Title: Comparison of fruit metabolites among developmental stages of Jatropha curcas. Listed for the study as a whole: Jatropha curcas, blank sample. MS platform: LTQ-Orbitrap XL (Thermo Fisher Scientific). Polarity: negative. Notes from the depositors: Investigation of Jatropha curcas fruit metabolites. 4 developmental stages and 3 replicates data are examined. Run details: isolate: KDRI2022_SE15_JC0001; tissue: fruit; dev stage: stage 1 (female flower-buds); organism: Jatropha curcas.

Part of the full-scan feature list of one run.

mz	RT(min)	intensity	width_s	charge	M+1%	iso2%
255.159	32.17	1.5e5	11	-	-	-
1115.243	32.23	1.8e5	7	1	73	-
593.262	32.23	1.5e5	12	1	25	-
611.282	32.29	5.7e5	11	1	28	-
465.224	32.29	4.8e5	11	1	21	-
395.110	32.29	1.7e5	337	-	-	-
327.086	32.29	1.3e5	14	-	-	-
569.073	32.32	3.2e5	290	-	-	-
492.271	32.37	7.9e5	9	1	29	-
729.346	32.55	1.4e5	18	1	44	-
363.174	32.67	1.9e5	9	-	-	-
674.309	32.70	1.2e6	10	1	34	8
545.169	32.70	6.9e5	10	1	31	71
388.196	32.70	5.6e5	10	1	17	-
361.177	32.70	5.5e5	10	-	-	-
307.190	32.70	4.9e5	10	1	17	-
651.409	32.70	3.9e5	10	1	46	-
765.477	32.73	2.0e5	10	1	40	-
788.377	32.75	5.3e5	17	1	44	11
475.245	32.75	2.0e5	16	1	29	33
659.237	32.75	1.6e5	14	1	38	54
457.279	32.78	2.6e5	14	1	28	-
502.264	32.81	2.8e5	16	-	-	-
285.125	32.81	2.7e5	12	1	21	-
1147.690	32.84	2.3e5	341	-	-	-
465.224	32.84	1.7e5	12	1	21	-
345.227	32.84	1.6e5	17	-	-	-
477.211	32.90	2.1e5	14	1	27	-
507.295	32.93	2.2e5	18	1	27	-
367.211	32.96	4.9e5	9	1	23	-
394.107	32.99	9.5e5	337	-	-	-
535.362	32.99	9.2e5	11	1	32	-
442.924	32.99	3.6e5	335	-	-	-
264.967	32.99	3.3e5	60	-	-	-
609.266	33.08	1.7e5	11	1	37	-
445.198	33.11	3.8e5	11	1	23	-
561.290	33.13	4.8e5	11	1	31	-
490.256	33.13	2.8e5	11	1	26	-
329.232	33.19	5.7e5	14	1	19	-
575.305	33.22	2.8e5	11	1	35	-
627.276	33.31	1.9e5	11	1	30	-
475.232	33.34	3.4e5	11	1	18	-
660.396	33.34	3.1e5	382	-	-	-
384.078	33.34	1.4e5	191	-	-	-
327.217	33.37	2.4e5	16	1	18	-
299.019	33.40	6.1e5	11	1	12	-
309.206	33.40	2.8e5	12	1	29	-
395.243	33.40	2.3e5	11	1	18	-
568.070	33.43	1.1e6	335	-	-	-
698.213	33.43	4.5e5	337	-	-	-
465.224	33.43	2.1e5	12	1	29	-
833.356	33.43	1.6e5	57	-	-	-
1051.283	33.43	1.5e5	178	-	-	-
581.274	33.52	7.0e5	16	1	35	8
211.134	33.61	3.4e5	26	-	-	-
1053.634	33.61	1.8e5	21	-	-	-
243.160	33.61	1.5e5	30	-	-	-
437.253	33.64	1.9e5	16	1	25	-
261.170	33.66	4.6e5	28	1	14	-
561.290	33.69	4.7e5	11	1	27	-
962.496	33.72	2.7e5	292	-	-	-
572.064	33.72	1.4e5	195	-	-	-
325.201	33.75	7.9e5	18	1	16	-
507.295	33.81	1.9e5	19	1	38	-
364.996	33.87	1.7e5	12	-	-	-
329.232	33.87	1.5e5	19	1	22	-
309.206	33.96	2.4e5	14	1	23	-
690.341	33.96	1.4e5	11	1	39	-
744.351	33.99	1.5e5	19	1	51	-
341.196	34.02	3.7e5	12	-	-	-
497.180	34.05	2.5e5	11	1	28	-
353.232	34.11	1.1e6	11	1	18	-
1145.684	34.11	9.1e5	380	-	-	-
883.415	34.16	2.0e5	11	1	38	-
557.295	34.19	2.5e5	9	-	-	-
676.325	34.34	7.9e5	12	1	34	6
547.185	34.34	4.8e5	12	1	26	67
390.212	34.34	4.4e5	12	1	14	-
727.331	34.34	3.8e5	12	1	38	-
363.193	34.37	3.3e5	12	1	16	34
589.321	34.37	2.9e5	14	1	30	-
309.206	34.37	2.8e5	12	1	20	-
655.441	34.37	1.8e5	10	1	45	-
596.318	34.43	2.2e5	12	-	-	-
578.308	34.49	6.5e5	12	1	26	-
692.154	34.51	1.9e5	10	1	24	-
328.022	34.54	6.5e5	14	1	16	-
312.998	34.54	2.7e5	10	1	13	-
671.310	34.57	1.7e5	9	1	32	-
447.214	34.60	4.5e5	12	1	21	-
381.191	34.63	1.4e5	12	-	-	-
1049.287	34.66	2.2e5	329	-	-	-
583.289	34.66	1.6e5	12	1	27	-
1450.793	34.69	1.5e5	81	-	-	-
963.499	34.72	1.4e5	113	-	-	-
253.107	34.78	2.6e5	11	-	-	-
1321.646	34.81	1.9e5	217	-	-	-
325.201	34.95	4.6e5	26	-	-	-
394.975	34.98	5.5e5	12	1	11	-
330.979	34.98	4.0e5	12	-	-	-
571.070	35.01	1.9e5	298	-	-	-
307.191	35.04	5.4e5	14	1	22	-
208.063	35.04	2.0e5	291	-	-	-
549.341	35.13	8.7e5	11	1	30	6
440.927	35.13	6.9e5	335	1	19	-
438.930	35.13	5.5e5	335	-	-	-
323.185	35.13	3.6e5	12	1	19	-
266.964	35.13	1.8e5	26	-	-	-
503.336	35.16	6.8e5	12	1	31	-
570.067	35.16	6.6e5	337	-	-	-
211.133	35.16	3.9e5	12	1	12	-
876.327	35.22	4.6e5	384	-	-	-
965.581	35.25	2.9e5	11	1	63	20
219.965	35.28	4.9e5	380	1	7	61
659.393	35.31	8.0e5	382	-	-	-
1448.787	35.31	3.2e5	280	-	-	-
1319.647	35.31	2.4e5	203	1	79	-
416.089	35.31	1.5e5	107	-	-	-
678.396	35.37	1.9e5	74	-	-	-
393.227	35.40	2.5e5	12	1	26	-
343.248	35.43	1.1e6	18	1	18	-
481.185	35.43	6.1e5	11	1	26	-
483.222	35.43	1.4e5	18	-	-	-
375.293	35.45	3.7e5	109	-	-	-
315.123	35.45	1.6e5	16	1	18	-
309.206	35.51	4.2e5	12	1	20	-
307.191	35.54	4.0e5	23	1	19	-
381.191	35.54	3.8e5	12	1	24	-
161.960	35.54	2.0e5	295	-	-	-
877.329	35.54	1.5e5	329	-	-	-
343.212	35.60	2.4e5	11	-	-	-
463.209	35.60	2.3e5	14	1	21	-
325.201	35.66	4.6e5	14	-	-	-
965.582	35.69	1.6e5	23	-	-	-
729.347	35.69	1.4e5	12	1	44	-
281.175	35.69	1.4e5	12	-	-	-
549.256	35.72	1.9e5	100	1	27	61
1179.430	35.84	4.4e5	342	1	33	-
339.199	35.84	2.4e5	181	1	25	-
311.186	35.84	2.3e5	9	-	-	-
283.191	35.84	1.9e5	11	-	-	-
323.186	35.90	6.0e5	11	1	21	-
164.950	35.90	3.1e5	274	-	-	-
499.305	35.90	1.6e5	11	1	31	-
545.310	35.93	6.1e5	11	1	33	-
1146.687	35.93	5.9e5	380	-	-	-
1037.639	35.93	4.5e5	23	1	62	20
349.105	35.96	1.1e6	380	-	-	-
421.258	35.96	1.0e6	11	1	22	-
343.248	35.96	6.8e5	12	1	19	-
1449.790	35.96	2.8e5	294	-	-	-
419.243	35.96	2.4e5	9	1	26	-
1178.427	35.98	7.2e5	366	-	-	-
223.133	35.98	4.2e5	9	1	10	-
304.112	36.01	3.8e5	380	-	-	-
222.956	36.04	6.3e5	380	-	-	-
1015.698	36.19	4.2e5	12	1	76	31
552.352	36.19	3.4e5	14	1	37	-
525.334	36.22	7.9e5	16	1	30	26
351.217	36.22	4.8e5	19	1	22	-
1328.831	36.22	4.5e5	12	1	78	44
1199.691	36.22	3.4e5	10	1	76	66
339.217	36.22	2.6e5	12	1	22	-
951.603	36.22	2.0e5	12	1	65	-
713.319	36.22	1.8e5	12	1	29	-
603.350	36.22	1.8e5	16	1	37	-
535.343	36.22	1.6e5	12	-	-	-
829.581	36.22	1.3e5	7	1	40	-
799.571	36.25	5.4e5	12	1	49	15
535.376	36.25	2.0e5	17	-	-	-
1289.935	36.25	1.5e5	7	1	66	-
289.180	36.25	1.4e5	16	-	-	-
291.196	36.28	3.5e5	10	1	17	-
797.555	36.28	2.6e5	12	1	42	-
381.191	36.31	1.9e5	12	1	19	-
658.315	36.31	1.4e5	10	1	32	-
895.327	36.39	1.1e6	12	1	55	58
983.556	36.39	5.0e5	9	1	54	-
397.134	36.39	3.3e5	11	-	-	-
738.353	36.39	2.5e5	12	1	36	-
656.299	36.39	2.2e5	14	1	26	-
1211.728	36.39	1.4e5	12	1	79	37
711.334	36.42	8.7e5	11	1	32	26
1397.729	36.42	8.2e5	9	1	81	37
789.350	36.42	1.9e5	11	1	46	-
521.274	36.45	1.1e6	18	1	29	5
327.217	36.54	2.3e5	23	1	20	-
581.274	36.57	3.2e5	19	1	46	-
425.217	36.57	2.4e5	12	1	29	-
208.063	36.60	1.8e5	82	-	-	-
431.264	36.66	2.8e5	12	1	18	-
437.253	36.66	1.5e5	8	-	-	-
287.047	36.71	1.1e6	12	1	17	29
539.125	36.71	3.3e5	13	1	44	35
251.066	36.71	2.7e5	10	-	-	-
993.613	36.71	2.4e5	15	1	74	28
314.066	36.71	1.5e5	13	-	-	-
297.076	36.74	3.5e5	13	1	17	-
251.076	36.77	2.1e5	12	-	-	-
545.253	36.77	2.0e5	8	1	37	-
723.117	36.77	1.4e5	13	1	34	71
251.065	36.80	1.5e5	17	-	-	-
461.217	36.80	1.4e5	12	-	-	-
236.105	36.82	1.4e5	10	-	-	-
804.463	36.88	7.7e5	12	1	20	-
879.479	36.88	4.1e5	10	1	46	10
1035.624	36.88	3.8e5	12	1	52	15
269.131	36.88	2.8e5	18	1	19	-
1059.669	36.88	2.6e5	10	1	74	-
803.477	36.88	2.6e5	10	-	-	-
531.280	36.88	1.6e5	8	-	-	-
1117.604	36.91	1.5e5	23	-	-	-
990.451	36.94	2.8e5	20	1	33	-
811.458	36.94	2.0e5	13	-	-	-
765.439	36.96	1.7e5	13	1	29	-
765.508	36.99	5.5e5	16	1	17	-
175.332	36.99	1.4e5	11	-	-	-
765.430	37.04	1.4e5	18	1	37	-
989.449	37.07	4.2e5	20	-	-	-
722.441	37.07	3.5e5	11	1	37	-
1116.602	37.10	6.3e5	23	-	-	-
1487.858	37.12	3.4e5	8	1	80	-
1024.467	37.15	2.9e5	10	1	40	19
675.358	37.15	2.6e5	10	1	39	16
1075.701	37.15	2.1e5	10	1	60	18
895.327	37.15	1.8e5	9	1	54	62
805.466	37.18	1.4e5	15	-	-	-
721.429	37.21	3.1e5	20	1	29	24
327.217	37.21	2.7e5	12	-	-	-
1023.669	37.24	2.4e5	11	1	64	-
239.165	37.27	3.0e5	12	-	-	-
425.217	37.27	2.3e5	12	1	23	-
481.185	37.27	1.7e5	9	1	31	-
606.284	37.27	1.4e5	9	-	-	-
449.230	37.30	2.0e5	21	1	17	-
658.315	37.39	1.2e6	10	1	33	7
619.420	37.39	5.2e5	9	1	38	-
345.183	37.39	4.9e5	12	1	17	28
355.212	37.39	4.5e5	14	1	18	-
372.202	37.39	2.2e5	12	-	-	-
529.175	37.41	6.1e5	12	1	25	53
291.196	37.41	2.7e5	12	1	15	-
283.191	37.41	1.9e5	12	-	-	-
483.201	37.47	1.6e5	24	1	32	-
594.184	37.50	2.8e5	14	1	40	-
169.014	37.59	1.4e5	88	-	-	-
323.185	37.62	1.4e5	11	-	-	-
465.224	37.68	6.4e5	12	1	21	-
877.529	37.68	2.4e5	12	1	50	-
1146.687	37.71	5.8e5	541	-	-	-
325.201	37.71	5.2e5	11	1	18	-
405.140	37.76	1.7e5	12	-	-	-
264.967	37.79	1.6e5	51	-	-	-
277.217	37.85	1.6e5	11	-	-	-
447.214	37.88	4.9e5	16	1	21	-
533.347	37.88	3.8e5	12	1	34	-
823.370	37.88	1.5e5	11	1	63	-
949.587	37.91	8.2e5	16	1	54	21
444.971	37.91	3.4e5	14	1	12	-
293.211	37.91	2.3e5	16	1	27	-
535.362	37.91	2.0e5	12	1	29	-
380.975	37.94	2.3e5	14	-	-	-
583.289	37.94	1.5e5	12	1	42	-
311.222	37.97	1.1e6	16	1	19	-
461.217	38.00	5.9e5	14	1	28	-
431.264	38.00	1.9e5	11	-	-	-
411.238	38.06	2.6e5	11	-	-	-
197.118	38.15	3.1e5	11	-	-	-
345.183	38.15	1.8e5	11	1	18	26
529.175	38.15	1.6e5	11	1	32	51
355.211	38.15	1.6e5	12	-	-	-
737.352	38.18	9.2e5	12	1	43	11
658.315	38.18	2.4e5	12	1	26	-
431.219	38.18	1.4e5	11	-	-	-
442.924	38.26	2.9e5	119	-	-	-
1147.690	38.26	2.7e5	479	-	-	-
833.356	38.26	1.6e5	65	-	-	-
1050.290	38.26	1.4e5	19	-	-	-
568.070	38.29	1.1e6	177	1	22	64
659.392	38.29	7.6e5	470	-	-	-
440.927	38.29	6.3e5	475	-	-	-
438.930	38.29	5.3e5	216	1	15	-
384.078	38.29	1.4e5	23	-	-	-
1319.647	38.32	2.5e5	535	1	81	-
339.199	38.38	1.8e5	159	1	28	-
423.274	38.41	1.5e5	16	-	-	-
949.586	38.44	3.7e5	26	1	65	-
474.261	38.53	2.6e5	14	1	30	-
593.256	38.53	2.0e5	12	-	-	-
1271.651	38.58	3.3e5	10	1	59	27
1187.550	38.58	3.1e5	10	1	45	17
1026.482	38.58	3.0e5	12	1	50	13
677.373	38.58	2.5e5	12	1	27	-
1423.596	38.58	1.5e5	12	1	65	32
713.350	38.58	1.5e5	12	1	40	37
897.341	38.58	1.5e5	14	1	48	59
661.258	38.58	1.4e5	14	1	34	-
849.404	38.58	1.4e5	21	1	51	-
658.315	38.61	1.4e5	12	1	35	-
854.388	38.73	1.5e5	16	1	41	-
541.256	38.79	1.6e5	12	1	35	-
1145.683	38.84	8.9e5	537	-	-	-
239.128	38.84	3.1e5	11	1	11	-
947.571	38.90	1.6e5	32	-	-	-
423.274	38.90	1.5e5	16	1	21	-
660.396	38.93	2.9e5	486	-	-	-
413.253	38.96	4.7e5	11	1	16	-
863.550	38.99	2.1e5	16	1	52	-
325.201	39.02	5.7e5	14	1	18	-
307.190	39.02	3.1e5	11	1	19	-
293.175	39.11	3.2e5	11	1	21	-
779.362	39.20	1.9e5	52	-	-	-
347.199	39.23	3.8e5	12	1	17	35
906.564	39.23	1.9e5	24	-	-	-
533.295	39.23	1.4e5	10	1	22	-
660.330	39.26	8.0e5	10	1	34	-
531.190	39.26	3.8e5	10	1	30	63
357.227	39.26	2.7e5	12	1	27	-
623.451	39.26	2.2e5	9	1	44	-
463.232	39.26	2.1e5	12	-	-	-
313.237	39.26	1.8e5	10	-	-	-
293.211	39.26	1.6e5	10	-	-	-
905.560	39.31	3.6e5	24	-	-	-
723.379	39.37	6.8e5	10	1	35	11
485.281	39.40	3.1e5	40	-	-	-
563.136	39.40	2.5e5	10	1	25	65
307.191	39.43	4.3e5	14	1	22	-
692.276	39.43	3.2e5	12	1	42	48
379.144	39.43	2.8e5	12	1	19	60
694.329	39.49	1.0e6	19	-	-	-
653.380	39.49	2.0e5	9	1	37	-
647.326	39.49	1.5e5	10	1	42	-
658.315	39.52	8.2e5	10	1	35	-
529.175	39.52	6.7e5	10	1	26	66
345.183	39.52	6.5e5	10	1	20	30
619.420	39.52	3.5e5	9	1	33	-
372.202	39.52	2.2e5	10	-	-	-
240.136	39.52	1.7e5	10	-	-	-
291.196	39.52	1.5e5	12	-	-	-
429.248	39.57	2.0e5	12	1	24	-
695.332	39.63	2.1e5	21	1	21	-
325.201	39.63	1.8e5	14	-	-	-
593.271	39.69	8.2e5	14	1	31	-
347.198	39.72	3.4e5	9	-	-	-
784.446	39.72	2.3e5	38	-	-	-
660.330	39.72	2.2e5	14	1	39	-
531.190	39.72	1.9e5	11	1	26	43
357.227	39.72	1.9e5	11	-	-	-
313.237	39.72	1.6e5	14	-	-	-
463.245	39.75	2.7e5	16	1	26	-
761.352	39.80	6.6e5	12	1	46	12
307.191	39.80	1.5e5	11	-	-	-
164.950	39.89	3.6e5	216	-	-	-
535.326	39.92	1.5e5	9	-	-	-
449.230	40.07	1.5e5	14	1	24	-
925.533	40.16	8.1e5	15	1	47	13
832.506	40.16	3.1e5	13	1	55	-
976.531	40.16	1.4e5	11	1	60	-
1002.482	40.28	3.0e5	13	1	65	-
653.374	40.28	2.0e5	11	1	38	-
873.342	40.28	1.8e5	7	1	36	-
502.292	40.31	2.7e5	14	1	33	-
832.496	40.34	1.6e5	14	-	-	-
455.264	40.43	1.9e5	34	1	31	-
825.386	40.49	3.7e5	12	1	39	-
953.561	40.49	2.6e5	10	1	62	-
1306.603	40.49	1.9e5	12	1	58	26
279.232	40.52	3.8e5	12	1	19	-
993.592	40.55	1.8e5	10	1	52	-
327.217	40.61	2.6e5	19	1	16	-
865.417	40.63	2.8e5	14	1	45	-
552.284	40.63	1.5e5	19	-	-	-
307.191	40.66	1.1e6	11	1	19	-
861.534	40.75	5.6e5	18	1	49	-
1076.627	40.75	1.7e5	11	1	53	-
405.240	40.75	1.7e5	14	1	35	43
415.269	40.78	8.0e5	11	1	24	-
277.216	40.78	4.8e5	11	1	17	-
513.305	40.78	4.1e5	9	1	34	-
1073.624	40.78	3.3e5	9	1	58	-
576.300	40.78	2.1e5	11	1	36	-
627.298	40.78	1.5e5	12	-	-	-
549.282	40.81	8.9e5	12	1	26	28
733.274	40.81	7.4e5	12	1	39	62
494.968	40.81	3.1e5	16	-	-	-
430.972	40.84	1.9e5	18	-	-	-
819.524	40.90	1.8e5	12	1	48	-
433.235	41.10	1.9e5	17	1	32	-
660.331	41.13	3.4e5	10	1	33	-
347.199	41.16	2.8e5	12	-	-	-
531.191	41.16	2.7e5	12	1	33	55
1407.594	41.16	1.5e5	15	1	77	36
345.183	41.18	5.3e5	10	1	17	33
309.206	41.24	1.9e5	24	1	16	-
1002.482	41.27	2.5e5	12	1	60	-
653.373	41.27	1.8e5	10	1	38	-
476.277	41.33	8.2e5	14	1	23	-
431.264	41.33	2.7e5	11	1	23	-
307.191	41.36	1.7e5	14	1	22	-
733.274	41.39	1.5e5	14	1	42	60
